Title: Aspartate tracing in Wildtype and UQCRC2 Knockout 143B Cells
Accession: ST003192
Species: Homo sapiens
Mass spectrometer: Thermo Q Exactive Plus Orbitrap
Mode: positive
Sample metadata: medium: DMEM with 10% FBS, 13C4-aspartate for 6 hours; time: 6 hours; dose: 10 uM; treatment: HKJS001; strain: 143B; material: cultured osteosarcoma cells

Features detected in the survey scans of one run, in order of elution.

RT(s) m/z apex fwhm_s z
114 214.180 7.4e4 26 -
114 422.274 6.4e4 12 -
114 251.185 6.3e4 13 -
114 271.177 6.3e4 17 -
114 426.269 6.0e4 9 -
114 272.258 4.7e4 13 -
115 815.694 1.8e5 44 1
115 434.210 1.3e5 9 -
115 273.091 1.2e5 23 -
115 74.098 1.2e5 57 -
115 410.274 1.1e5 13 -
115 520.332 1.1e5 20 -
115 123.117 9.2e4 36 -
115 137.096 9.1e4 29 -
115 139.112 9.1e4 30 -
115 273.253 5.3e4 15 -
115 842.660 5.2e4 19 -
116 476.306 2.0e5 16 -
116 352.232 1.9e5 13 -
116 422.173 1.2e5 9 -
116 216.196 9.3e4 13 -
116 306.191 7.4e4 12 -
116 357.087 6.6e4 6 -
116 307.111 6.5e4 7 -
116 177.127 5.2e4 22 -
116 207.095 5.1e4 13 -
118 332.138 9.4e4 10 -
118 286.165 8.1e4 13 -
118 175.148 7.8e4 22 -
118 139.075 7.8e4 44 -
119 120.081 1.6e5 13 -
119 343.295 1.4e5 19 -
119 300.289 1.0e5 39 -
119 274.274 7.9e4 33 -
119 163.148 7.1e4 12 -
119 290.269 6.5e4 17 -
119 212.105 5.8e4 13 -
121 289.248 2.2e5 10 -
121 180.102 2.1e5 12 -
121 198.185 2.0e5 12 -
121 230.248 1.1e5 25 -
121 124.112 6.8e4 64 -
121 371.227 5.7e4 10 -
121 186.149 4.7e4 67 -
122 180.175 1.7e5 10 -
122 208.169 1.2e5 13 -
122 193.143 5.8e4 7 -
122 318.191 5.3e4 16 -
122 128.143 5.0e4 7 -
124 327.201 1.4e5 10 -
124 164.074 1.1e5 7 -
124 227.154 5.8e4 146 -
124 146.118 4.8e4 7 -
124 440.358 4.3e4 13 -
124 147.092 3.8e4 7 -
125 103.956 1.7e5 6 -
125 156.138 1.6e5 20 -
125 141.138 1.1e5 36 -
125 246.242 8.0e4 20 -
125 115.123 6.5e4 52 -
125 536.164 6.1e4 361 -
125 240.232 5.4e4 17 -
125 207.017 4.1e4 9 -
127 202.086 1.7e5 12 -
127 221.169 1.7e5 23 -
127 219.113 1.0e5 13 -
127 198.106 7.0e4 23 -
127 358.233 5.8e4 15 -
127 200.128 4.9e4 25 -
128 212.164 1.8e5 7 -
128 230.174 8.5e4 28 -
128 340.393 6.3e4 204 -
128 99.092 5.1e4 64 -
128 181.059 4.8e4 142 -
130 460.217 1.7e5 7 -
130 332.331 7.5e4 101 -
130 194.154 6.1e4 79 -
130 192.159 3.8e4 10 -
131 256.175 2.3e5 6 -
131 196.097 1.7e5 9 -
131 176.074 1.6e5 6 -
131 284.206 1.4e5 6 -
131 272.185 1.3e5 34 -
131 352.182 1.3e5 35 -
131 140.107 8.6e4 31 -
131 177.112 8.3e4 19 -
131 184.169 7.5e4 176 -
131 287.114 7.3e4 10 -
131 150.128 6.3e4 272 -
131 163.123 5.8e4 7 -
131 137.060 5.8e4 16 -
131 98.097 5.4e4 162 -
131 140.126 5.1e4 22 -
131 274.165 4.9e4 7 -
131 295.226 4.1e4 16 -
131 141.102 3.9e4 17 -
133 133.086 2.4e5 15 -
133 186.112 2.2e5 10 -
133 202.107 1.8e5 9 -
133 198.149 1.4e5 7 -
